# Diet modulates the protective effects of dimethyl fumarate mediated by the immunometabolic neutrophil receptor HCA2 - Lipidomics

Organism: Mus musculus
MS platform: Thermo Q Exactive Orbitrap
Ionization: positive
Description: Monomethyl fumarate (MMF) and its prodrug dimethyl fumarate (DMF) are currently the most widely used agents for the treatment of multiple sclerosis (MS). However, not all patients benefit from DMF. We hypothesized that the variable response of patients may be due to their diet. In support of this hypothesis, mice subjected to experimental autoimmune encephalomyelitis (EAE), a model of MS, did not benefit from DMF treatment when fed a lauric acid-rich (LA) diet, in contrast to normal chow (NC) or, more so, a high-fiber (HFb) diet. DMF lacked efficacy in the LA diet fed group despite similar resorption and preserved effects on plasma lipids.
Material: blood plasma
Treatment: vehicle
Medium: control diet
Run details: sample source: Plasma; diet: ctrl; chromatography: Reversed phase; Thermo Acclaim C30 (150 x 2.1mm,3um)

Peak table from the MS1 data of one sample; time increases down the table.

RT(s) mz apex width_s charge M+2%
71 773.9547 1.1e7 18 2 -
71 870.5192 1.0e7 19 2 -
71 795.9688 8.9e6 19 - -
71 601.7013 8.7e6 6 - -
71 914.5447 8.0e6 7 - -
71 729.9293 7.4e6 8 - -
71 1062.6194 5.7e6 19 - -
71 892.5333 4.6e6 23 2 -
71 1238.7219 4.5e6 23 - -
71 1150.6702 4.4e6 23 - -
71 936.5569 3.4e6 19 - -
74 828.9737 1.1e7 7 2 -
74 437.2320 9.7e6 7 - -
74 652.8683 9.4e6 10 - -
74 588.3442 9.1e6 7 - -
74 481.2577 9.1e6 10 - -
74 850.9842 8.5e6 10 - -
74 525.2841 7.8e6 12 - -
74 544.3185 6.7e6 12 - -
74 817.9816 6.1e6 19 2 -
74 895.0104 5.9e6 12 2 -
74 573.6687 5.8e6 10 - -
74 707.9173 5.6e6 16 - -
74 660.8558 5.3e6 15 2 -
74 630.8558 4.8e6 12 - -
74 563.9837 4.6e6 15 - -
74 824.4784 3.7e6 18 - -
74 1045.5954 3.3e6 19 - -
74 917.5263 3.2e6 14 - -
74 607.3684 2.5e6 15 - -
74 492.6318 2.5e6 19 - -
74 608.0098 2.3e6 21 - -
74 787.4580 2.0e6 20 - -
76 826.9136 1.0e7 7 - -
76 1463.8082 9.3e6 12 1 -
76 993.5269 8.6e6 12 - -
76 1523.8044 8.1e6 12 1 -
76 836.9594 7.9e6 19 - -
76 1567.8291 5.8e6 10 1 -
76 1481.7828 5.6e6 12 - -
76 1067.5722 5.4e6 12 - -
76 858.9723 5.4e6 19 2 -
76 827.9992 4.6e6 16 - -
76 754.4192 4.3e6 18 - -
76 549.3087 4.3e6 15 3 -
76 613.3356 4.0e6 12 - -
76 497.2312 3.2e6 10 - -
76 873.4995 3.0e6 12 - -
79 1243.6765 1.1e7 12 1 40
79 619.3062 1.0e7 10 2 -
79 1199.6510 9.6e6 15 1 -
79 1479.7795 8.5e6 12 - -
79 1507.8327 7.5e6 15 1 -
79 1419.7825 7.2e6 12 1 -
79 1171.5975 7.0e6 12 - -
79 593.3338 5.8e6 19 - -
79 1551.8552 5.4e6 15 1 -
79 1111.5955 5.1e6 10 - -
79 1127.5731 5.0e6 12 - -
79 305.1544 3.6e6 7 - -
79 774.9571 3.6e6 23 - -
79 1611.8554 3.6e6 12 - -
81 771.4211 9.2e6 15 - -
81 851.4861 6.0e6 15 - -
81 1595.8798 4.4e6 12 - -
84 331.0514 3.3e6 14 - -
84 708.4198 3.2e6 9 - -
86 331.0421 9.2e6 9 - -
86 346.0069 1.9e6 22 - -
90 302.0173 1.6e6 22 - -
90 471.1848 1.5e6 8 - -
90 387.2712 1.1e6 10 - -
90 369.2606 1.1e6 12 - -
90 821.0231 6.3e5 15 - -
93 427.2636 7.8e6 15 - -
93 443.2373 2.8e6 12 - -
93 504.1683 2.5e6 9 1 37
93 467.2692 1.3e6 9 - -
93 843.0353 1.2e6 9 - -
93 887.0618 7.6e5 11 2 -
93 528.1672 6.2e5 11 - -
93 694.2056 5.6e5 11 - -
93 277.2142 5.2e5 18 - -
93 478.1940 4.6e5 14 - -
93 494.1882 4.4e5 9 - -
93 819.5115 3.6e5 18 - -
95 490.1936 4.7e6 11 1 68
95 353.2272 3.4e6 18 1 -
95 512.3313 3.0e6 11 1 -
95 501.2857 1.5e6 11 1 -
95 495.1489 1.4e6 9 - -
95 295.2246 1.1e6 16 1 -
95 321.2399 1.1e6 11 - -
95 497.1458 1.0e6 9 - -
95 798.5070 8.1e5 11 - -
95 335.1466 7.7e5 8 - -
95 513.1200 6.7e5 9 - -
95 456.3284 6.1e5 14 - -
95 279.0915 6.0e5 9 - -
95 500.1755 5.6e5 9 - -
